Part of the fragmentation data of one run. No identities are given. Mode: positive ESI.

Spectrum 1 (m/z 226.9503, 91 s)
strong (>30%): 158.9642
medium (5-30%): 95.1279 108.9860 157.0816 160.9682 191.0001
weak (<5%): 98.9370 159.9707 183.1101 186.2222

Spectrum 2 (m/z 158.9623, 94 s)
strong (>30%): 115.0526 117.0679 130.0634 143.0709 144.0786
medium (5-30%): 95.0243 100.9407 101.0570 102.0453 103.0510 103.9218 110.0693 113.9633 118.0660 131.0585 136.9568 145.0814 155.0582

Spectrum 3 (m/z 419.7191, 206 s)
strong (>30%): 149.0221
medium (5-30%): 110.0686 112.0848 120.0623 129.1015 136.0746 143.1167 150.0263 159.0921 181.0968 183.1478 201.1252 244.1637 263.1443 266.1266 357.2123 370.1904 377.1977

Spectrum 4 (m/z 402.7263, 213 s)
strong (>30%): 157.1320 244.1284 402.7259
medium (5-30%): 102.0519 110.0698 120.0800 129.0633 129.0996 130.0501 136.0757 147.0755 185.1285 217.1172 245.1327 291.7015 299.2064 339.1823 401.2227

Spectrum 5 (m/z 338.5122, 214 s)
strong (>30%): 110.0695 244.1651
medium (5-30%): 129.1004 130.0844 143.1167 147.1114 184.1076 217.1328 226.1280 226.1548 240.1256 244.1281 245.1290 245.1677 266.1603 274.1528 298.1546 312.1517

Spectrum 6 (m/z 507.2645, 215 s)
strong (>30%): 507.2648
medium (5-30%): 110.0697 129.1013 244.1649 266.1602
weak (<5%): 147.1118 203.1036 226.1562 245.1296 245.1668 248.1498 371.6871 395.2047 420.2114 434.2195 488.2815 498.2617 504.2416

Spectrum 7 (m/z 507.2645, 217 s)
strong (>30%): 507.2657
medium (5-30%): 110.0694 244.1645
weak (<5%): 129.1010 147.1120 213.1227 226.1545 244.1297 245.1660 266.1585 313.1277 314.1735 371.6861 377.1927 385.6857 395.2026 420.2152 438.7359

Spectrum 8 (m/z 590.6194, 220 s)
strong (>30%): 314.1717 587.3114
medium (5-30%): 144.0798 173.1089 244.1274 315.1742 365.2195 501.2188 520.6004 529.2885 577.7898 586.3015 587.2796 587.7822 588.2640 588.3234 588.9470 590.6178

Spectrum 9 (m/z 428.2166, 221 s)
strong (>30%): 217.1183 380.1711 422.2138
medium (5-30%): 101.0689 183.1484 269.1069 296.1606 302.1441 314.1704 315.1697 324.6555 328.6896 356.1812 366.1741 380.6726 422.8813 423.2171 428.2173

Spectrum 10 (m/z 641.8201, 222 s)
strong (>30%): 314.1705 641.8217
medium (5-30%): 118.0847 217.1183 244.1289 269.1070 315.1726 380.1731 380.6740 397.1668 471.2426 485.2388 485.7409 534.7723 573.3141
weak (<5%): 270.1102 363.1709 534.2678

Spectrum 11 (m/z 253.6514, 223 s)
strong (>30%): 110.0691 120.0797
medium (5-30%): 95.0586 95.0829 100.0736 103.0525 105.0668 117.0555 132.0784 133.0820 135.0893 156.0757 157.1089 161.1045 170.0609 181.1286 193.1340 199.1034

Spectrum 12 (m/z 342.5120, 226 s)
strong (>30%): 120.0788 129.1016 143.1175 147.0757 147.1116 159.0748 183.1489 244.1286 244.1660
medium (5-30%): 110.0698 116.0698 144.1228 155.0795 183.1127 185.0762 245.1304 338.8471 339.1806

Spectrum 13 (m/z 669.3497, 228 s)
strong (>30%): 244.1287 504.2458
medium (5-30%): 147.0753 227.1018 233.1289 261.1219 268.1643 407.1887

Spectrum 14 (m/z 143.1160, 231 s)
strong (>30%): 115.0523 117.0562 117.0669
medium (5-30%): 101.0357 102.0328 103.0505 116.0573 118.0577 118.0685 118.9617 119.0479 121.0655 127.0506 128.0495
weak (<5%): 117.9558 121.0363 130.0565

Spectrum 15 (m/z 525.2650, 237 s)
strong (>30%): 217.1181 314.1707
medium (5-30%): 183.1487 211.1440 218.1213 315.1737

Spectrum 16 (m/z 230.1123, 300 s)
strong (>30%): 95.0666 110.0699 125.0684 130.0621 136.0882 144.0798 158.0818 158.0979 166.0520 181.0981 185.0729 201.1061 213.1065 214.0720
medium (5-30%): 118.9383 136.9546 168.0650 185.1085

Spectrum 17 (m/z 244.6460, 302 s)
strong (>30%): 172.0868 197.1285 198.0659 243.0874
medium (5-30%): 106.0713 120.0794 145.0738 154.0700 169.1334 173.0915 200.0811 216.0774 225.0667
weak (<5%): 105.0684 197.0717 199.0690 217.0797 241.1409

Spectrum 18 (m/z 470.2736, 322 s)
strong (>30%): 229.1543 470.2737
medium (5-30%): 217.1321 230.1578 235.1804 342.2025 404.7272 405.2272 437.2879 455.2958
weak (<5%): 116.0686 127.0855 155.0803 356.2010 390.7302 456.2994

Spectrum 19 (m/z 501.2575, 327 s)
strong (>30%): 116.0690 230.1130
medium (5-30%): 117.0721 136.0744 215.1388 229.1540 233.1272 261.1236 358.1355 376.1864
weak (<5%): 173.1286 213.0880 279.1332

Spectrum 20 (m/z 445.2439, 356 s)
strong (>30%): 136.0742 229.1542 235.1436 245.1281 263.1385 383.2282 399.2022
medium (5-30%): 127.0857 137.0776 155.0804 217.1331 230.1575 236.1470 286.1761 314.1781 360.1916 384.2311 400.2049

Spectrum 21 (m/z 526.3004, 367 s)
strong (>30%): 110.0694 116.0687 120.0797 136.0739 215.1391 229.1541 235.1432 301.9818 302.9888 348.9742 522.9791
medium (5-30%): 211.1430 217.1353 230.1171 244.1280 245.1268 263.1390 347.9668

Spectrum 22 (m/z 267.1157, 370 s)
strong (>30%): 95.0822 105.0672 107.0468 149.0732
medium (5-30%): 98.0930 102.0900 109.0608 110.9732 119.0582 120.0511 131.0443 144.0965 151.0843 176.1228 178.0779 210.2193 213.0705 251.1210

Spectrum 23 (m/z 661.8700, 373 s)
strong (>30%): 245.1129
medium (5-30%): 229.1540 230.1126 246.1167 383.2297 397.2439 496.3120 583.3235
weak (<5%): 244.1293 475.7891 497.3125 584.3240 661.8701

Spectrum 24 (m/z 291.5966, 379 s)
strong (>30%): 144.0795 149.1059 190.0320
medium (5-30%): 105.0677 129.1012 145.0821 150.1084 160.0754 196.0454 206.0803 260.0803
weak (<5%): 114.0351 177.1029 184.0234 191.0348

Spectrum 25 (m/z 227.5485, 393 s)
strong (>30%): 120.0431 178.0319 190.0316
medium (5-30%): 95.0578 99.0123 100.0202 112.0201 113.0279 114.0352 137.0041 139.0312 150.0363 153.0463 161.0722 165.0481 173.0710 183.0577 191.0348

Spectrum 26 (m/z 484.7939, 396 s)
strong (>30%): 116.0681 132.1001 215.1392 229.1550 297.1868 326.2078 345.7088 409.2920 473.2745
medium (5-30%): 133.0843 183.1506 200.1376 346.2132 346.7133 360.1943 395.2609 397.2477 450.1013

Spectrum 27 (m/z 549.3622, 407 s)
strong (>30%): 116.0688 229.1550 230.1142
medium (5-30%): 98.0585 120.0796 126.0556 133.0835 136.0736 147.0763 183.1477 199.1463 245.1271 255.1154 313.1460 326.2048 360.1906 365.2195 409.2902

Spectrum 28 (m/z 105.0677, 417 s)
strong (>30%): 103.0522 105.0678
medium (5-30%): 95.0476 101.0350 101.0763

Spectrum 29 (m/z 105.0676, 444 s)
strong (>30%): 95.0472 103.0523 105.0680

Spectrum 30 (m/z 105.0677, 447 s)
strong (>30%): 103.0523 105.0694

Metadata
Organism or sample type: Xenorhabdus
Instrument: impact
Preparation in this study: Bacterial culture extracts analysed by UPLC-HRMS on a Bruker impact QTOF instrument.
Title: Xenorhabdus Photorhabdus GoetheUni
Repository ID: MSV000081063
